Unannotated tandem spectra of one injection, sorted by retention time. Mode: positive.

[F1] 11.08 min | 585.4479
above 50% of base peak at m/z 583.4342,585.4491.
4-15% at m/z 217.0863,232.1078,483.3412,511.3772,512.3744,546.5121.

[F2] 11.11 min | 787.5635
above 50% of base peak at m/z 787.5711.
15-50% at m/z 115.0765,117.0907,173.1155,175.1315,233.1758,447.2924,679.4570,781.5226,785.5143.
4-15% at m/z 124.0847,143.1084,186.1220,205.1417,219.1594,244.1633,295.2648,297.2752,309.2806,375.2429,389.2530,424.2711,475.3071,483.2986,491.3168,505.3365,535.3232,563.3730,621.4259,628.4037,656.4439,665.4446,709.4720,722.4726,737.5008,785.6122.

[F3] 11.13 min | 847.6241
above 50% of base peak at m/z 847.6285.
4-15% at m/z 117.0904,173.1129,175.1329,231.1580,277.2147,311.2958,312.2972,313.3041,549.3610,563.3777,602.4241,607.3967,621.4190,665.4489,679.4534,709.4699,723.4841,795.5505,839.5679,843.6703,844.6690.
below 4% at m/z 118.0937,161.1171,179.1170,205.1400,219.1599,244.1646,505.3315,535.3441,569.8846,598.4002,620.9171,781.5209,825.5745,845.6746.

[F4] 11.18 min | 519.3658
above 50% of base peak at m/z 519.3667.
4-15% at m/z 473.3646,475.3731,491.3662,492.3781.

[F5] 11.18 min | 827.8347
above 50% of base peak at m/z 165.1140,166.0977.
15-50% at m/z 117.0907,124.0869,161.1157,175.1343,505.3310,563.3771,607.3975,621.4166,665.4473,679.4572,685.4327,723.4885,781.5278,825.5651,827.8325.
4-15% at m/z 115.0741,173.1194,219.1594,324.2170,331.2108,431.2744,447.2926,549.3582,583.3854,593.3948,605.4067,622.4211,651.4271,656.4321,724.4904,735.4888,737.5045,767.5129,795.5452.

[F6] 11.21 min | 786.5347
above 50% of base peak at m/z 124.0875.
15-50% at m/z 123.0927,125.0841,495.2653,663.4534.
4-15% at m/z 439.2031,551.3296,552.3334,607.3893,664.4563.
below 4% at m/z 115.0738,122.0976,126.0760,383.1427,496.2667,497.2725,665.4565,786.5401.

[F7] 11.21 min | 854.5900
above 50% of base peak at m/z 190.1080.
15-50% at m/z 115.0751,117.0923,130.0864,173.1164,175.1320,191.1155,431.2801,482.3140,607.4045.
4-15% at m/z 97.0658,103.0767,161.1139,193.1077,193.1456,194.1230,219.1601,233.1749,453.3134,460.8129,489.3377,505.3325,535.3461,549.3652,593.3705,598.9078,621.4125,622.4225,627.9187,648.4293,665.4476,684.4526,685.4454,765.5042,781.5264,782.5334.

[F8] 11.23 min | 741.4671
above 50% of base peak at m/z 495.2657,663.4557.
15-50% at m/z 439.2026,496.2686,551.3286,607.3864,664.4573,665.4641.
4-15% at m/z 383.1448,384.1402,440.2057,497.2706,552.3315,553.3372,608.3945.
below 4% at m/z 313.2825,363.1681,441.2061,498.2605,663.6801,666.4509,685.4326,687.4380.

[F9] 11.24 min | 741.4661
above 50% of base peak at m/z 495.2643,663.4529.
15-50% at m/z 439.2037,496.2689,551.3274,552.3314,664.4553.
4-15% at m/z 440.2050,497.2735,607.3941,608.3983,665.4617.
below 4% at m/z 363.1722,383.1378,384.1431,609.3969.

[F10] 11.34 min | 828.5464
above 50% of base peak at m/z 166.0981.
4-15% at m/z 115.0761,117.0892,124.0878,161.1182,163.0984,164.1153,165.1127,167.0992,175.1332,255.2330,563.3741,607.4014,665.4473,679.4522,781.5282.
below 4% at m/z 164.0834,165.1404,199.1419,215.1449,237.1616,375.2450,389.2549,433.2780,489.8084,549.3615,576.8932,598.3981,621.4236,622.4219,663.4490,709.4819,723.4863,768.5152,782.5336,796.5522.

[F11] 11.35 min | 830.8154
above 50% of base peak at m/z 166.0980.
15-50% at m/z 165.1129.
4-15% at m/z 117.0917,124.0873,167.0986,233.1724,255.2293,518.3385,549.3583,576.3838,621.4113,665.4423,830.8239.
below 4% at m/z 115.0768,219.1578,231.1612,243.1563,256.2328,438.7961,467.3127,489.3378,491.3170,536.3519,562.3563,564.3759,576.8889,608.4009,622.4232,679.4604,694.4671,713.4948,724.4871,737.5029,772.5087,828.5403,829.0610.

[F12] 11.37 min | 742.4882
above 50% of base peak at m/z 663.4532.
15-50% at m/z 495.2673,551.3279,552.3326,607.3922,608.3976,664.4547.
4-15% at m/z 117.0879,161.1164,173.1123,179.1145,233.1735,311.2563,312.2611,317.1945,453.2907,468.8069,487.3220,491.3188,496.2679,513.3513,535.3428,547.4655,553.3319,559.8983,563.3643,565.4841,609.3929,621.4083,663.5381,665.4608,666.4557,686.4521,739.6135,740.5522,742.4940.

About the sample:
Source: Cyanobacteria
Instrument: maXis
Data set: Cyanobacteria Plate 32 33 34
Keywords: cyanobacterial extracts
Accession: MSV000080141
